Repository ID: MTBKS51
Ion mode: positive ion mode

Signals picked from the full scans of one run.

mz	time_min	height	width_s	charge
627.529	16.87	7.0e1	5	-
421.359	16.87	6.3e1	5	-
367.312	16.87	6.1e1	25	-
667.561	16.87	5.9e1	5	-
669.568	16.87	5.7e1	12	-
597.614	16.87	4.1e1	5	-
382.334	16.87	3.6e1	5	-
413.276	16.88	1.1e2	12	-
487.393	16.88	9.0e1	5	-
519.459	16.88	8.7e1	16	-
459.349	16.88	8.3e1	4	-
477.411	16.88	8.2e1	11	-
501.408	16.88	7.6e1	12	-
626.549	16.88	7.5e1	5	-
502.417	16.88	7.0e1	4	-
488.400	16.88	6.7e1	11	-
597.511	16.88	5.8e1	5	-
377.307	16.88	5.5e1	9	-
733.560	16.88	5.2e1	4	-
692.686	16.88	5.2e1	6	-
788.618	16.88	4.9e1	6	-
425.217	16.88	4.4e1	5	-
389.292	16.88	3.7e1	6	-
759.590	16.88	3.6e1	4	-
517.437	16.89	1.1e2	6	-
615.504	16.89	1.1e2	5	-
494.460	16.89	1.1e2	5	-
622.631	16.89	9.2e1	3	-
555.459	16.89	8.0e1	11	-
381.324	16.89	7.4e1	15	-
674.658	16.89	6.1e1	4	-
499.406	16.90	1.2e2	31	-
534.503	16.90	1.0e2	5	-
518.460	16.90	9.1e1	7	-
515.426	16.90	8.8e1	15	-
699.594	16.90	7.7e1	7	-
638.666	16.90	5.9e1	10	-
688.528	16.90	5.7e1	6	-
349.294	16.90	4.7e1	10	-
605.594	16.90	4.4e1	5	-
444.348	16.90	4.4e1	4	-
532.477	16.90	9.8e1	14	-
437.380	16.90	8.5e1	10	-
639.521	16.90	6.5e1	5	-
726.638	16.90	6.4e1	4	-
644.613	16.90	6.2e1	6	-
772.627	16.90	3.5e1	5	-
559.481	16.91	1.1e2	21	-
850.266	16.91	9.9e1	3	1
684.574	16.91	9.6e1	9	-
461.379	16.91	8.6e1	7	-
492.456	16.91	7.7e1	5	-
426.395	16.91	5.7e1	5	-
678.697	16.91	4.9e1	9	-
279.165	16.91	3.7e1	4	-
535.490	16.92	1.1e2	5	-
473.374	16.92	1.1e2	18	-
670.588	16.92	9.8e1	12	-
540.445	16.92	8.1e1	7	-
512.511	16.92	8.0e1	6	-
851.256	16.92	6.5e1	5	-
368.313	16.92	6.2e1	8	-
409.362	16.92	5.8e1	16	-
745.605	16.92	4.8e1	6	-
635.637	16.92	3.9e1	3	-
934.731	16.92	3.0e1	5	-
569.477	16.93	9.6e1	6	-
492.446	16.93	9.4e1	20	-
670.573	16.93	8.8e1	4	-
495.458	16.93	8.4e1	14	-
394.338	16.93	8.2e1	6	-
555.467	16.93	7.9e1	5	-
489.342	16.93	7.6e1	4	-
488.407	16.93	6.9e1	6	-
419.332	16.93	6.8e1	7	-
567.466	16.93	5.7e1	3	-
751.533	16.93	4.2e1	6	-
621.436	16.93	4.0e1	9	-
864.288	16.93	3.7e1	4	-
716.708	16.93	3.3e1	6	-
560.512	16.94	1.0e2	14	-
561.499	16.94	9.9e1	8	-
651.567	16.94	8.3e1	4	-
540.558	16.94	7.7e1	3	-
583.598	16.94	5.0e1	7	-
763.533	16.94	3.9e1	6	-
730.568	16.94	3.9e1	7	-
571.483	16.95	1.1e2	7	-
487.385	16.95	1.0e2	4	-
515.433	16.95	9.1e1	5	-
371.297	16.95	8.8e1	6	-
746.582	16.95	8.0e1	13	-
407.338	16.95	6.9e1	19	-
519.145	16.95	6.3e1	4	-
500.414	16.95	6.2e1	7	-
497.484	16.95	5.2e1	6	-
412.384	16.95	5.2e1	19	-
666.689	16.95	4.2e1	12	-
733.586	16.95	3.9e1	4	-
507.462	16.95	9.9e1	27	-
550.185	16.95	9.7e1	5	-
616.480	16.95	9.6e1	3	-
506.466	16.95	9.0e1	30	-
513.424	16.95	8.1e1	4	-
429.321	16.95	7.2e1	14	-
448.383	16.95	6.6e1	10	-
699.604	16.95	6.1e1	6	-
551.191	16.95	6.1e1	4	-
609.605	16.95	6.0e1	6	-
713.614	16.95	5.5e1	4	-
215.126	16.95	4.0e1	12	-
511.384	16.95	4.0e1	4	-
541.136	16.96	5.5e1	4	-
729.604	16.96	4.7e1	9	-
355.292	16.96	4.4e1	5	-
852.274	16.96	4.3e1	3	-
834.647	16.96	3.7e1	5	-
523.495	16.97	1.1e2	8	-
535.500	16.97	1.0e2	13	-
479.429	16.97	1.0e2	6	-
519.468	16.97	9.7e1	4	-
560.523	16.97	9.1e1	5	-
598.514	16.97	8.1e1	4	-
714.597	16.97	7.4e1	4	-
417.306	16.97	5.4e1	5	-
557.099	16.97	5.3e1	3	-
336.300	16.97	3.9e1	6	-
552.191	16.97	3.8e1	5	-
702.558	16.98	9.9e1	5	-
615.491	16.98	8.8e1	3	-
530.445	16.98	8.3e1	3	-
627.536	16.98	7.6e1	4	-
575.524	16.98	7.3e1	3	-
539.533	16.98	7.3e1	6	-
582.498	16.98	5.7e1	3	-
667.550	16.98	5.4e1	5	-
580.482	16.98	4.7e1	4	-
555.561	16.98	4.1e1	3	-
611.631	16.98	3.8e1	4	-
414.281	16.98	3.6e1	6	-
789.478	16.99	8.9e1	4	-
625.562	16.99	7.9e1	3	-
555.450	16.99	7.1e1	2	-
471.369	16.99	6.0e1	2	-
728.609	16.99	5.5e1	3	-
765.533	16.99	5.2e1	3	-
229.142	16.99	4.1e1	6	-
793.565	16.99	3.9e1	4	-
313.238	17.00	7.4e1	7	-
102.090	17.00	6.6e1	40	-
705.526	17.00	5.2e1	4	-
679.685	17.00	3.8e1	6	-
701.599	17.01	8.0e1	7	-
322.298	17.01	4.8e1	17	-
729.576	17.01	4.4e1	3	-
554.569	17.01	8.0e1	5	-
698.600	17.01	7.7e1	3	-
664.663	17.01	7.6e1	14	-
805.486	17.01	3.3e1	4	-
545.474	17.02	8.8e1	6	-
547.488	17.02	8.8e1	8	-
367.319	17.02	5.3e1	4	-
102.095	17.02	4.9e1	9	-
481.354	17.02	4.0e1	5	-
657.541	17.03	8.7e1	5	-
516.434	17.03	7.7e1	9	-
669.550	17.03	7.1e1	7	-
474.394	17.03	6.9e1	8	-
716.556	17.03	6.0e1	8	-
790.603	17.03	5.6e1	8	-
349.296	17.03	4.3e1	3	-
717.237	17.03	4.3e1	2	-
720.561	17.03	3.5e1	5	-
331.208	17.03	3.0e1	5	-
684.595	17.04	1.1e2	7	-
517.439	17.04	1.1e2	5	-
621.585	17.04	1.1e2	8	-
579.468	17.04	7.7e1	3	-
748.600	17.04	5.0e1	3	-
460.372	17.04	4.9e1	3	-
661.649	17.04	4.2e1	4	-
382.331	17.04	4.1e1	4	-
907.756	17.04	3.8e1	5	-
786.640	17.04	3.5e1	6	-
616.485	17.05	1.1e2	5	-
473.371	17.05	1.1e2	10	-
568.482	17.05	1.1e2	6	-
559.489	17.05	1.0e2	6	-
641.544	17.05	8.2e1	6	-
697.603	17.05	7.8e1	7	-
399.318	17.05	7.5e1	4	-
250.179	17.05	6.0e1	3	-
409.354	17.05	5.3e1	6	-
251.187	17.05	3.9e1	9	-
584.612	17.05	3.8e1	3	-
480.447	17.06	1.0e2	5	-
616.584	17.06	9.9e1	13	-
406.339	17.06	8.9e1	6	-
464.417	17.06	8.9e1	17	-
504.444	17.06	8.9e1	14	-
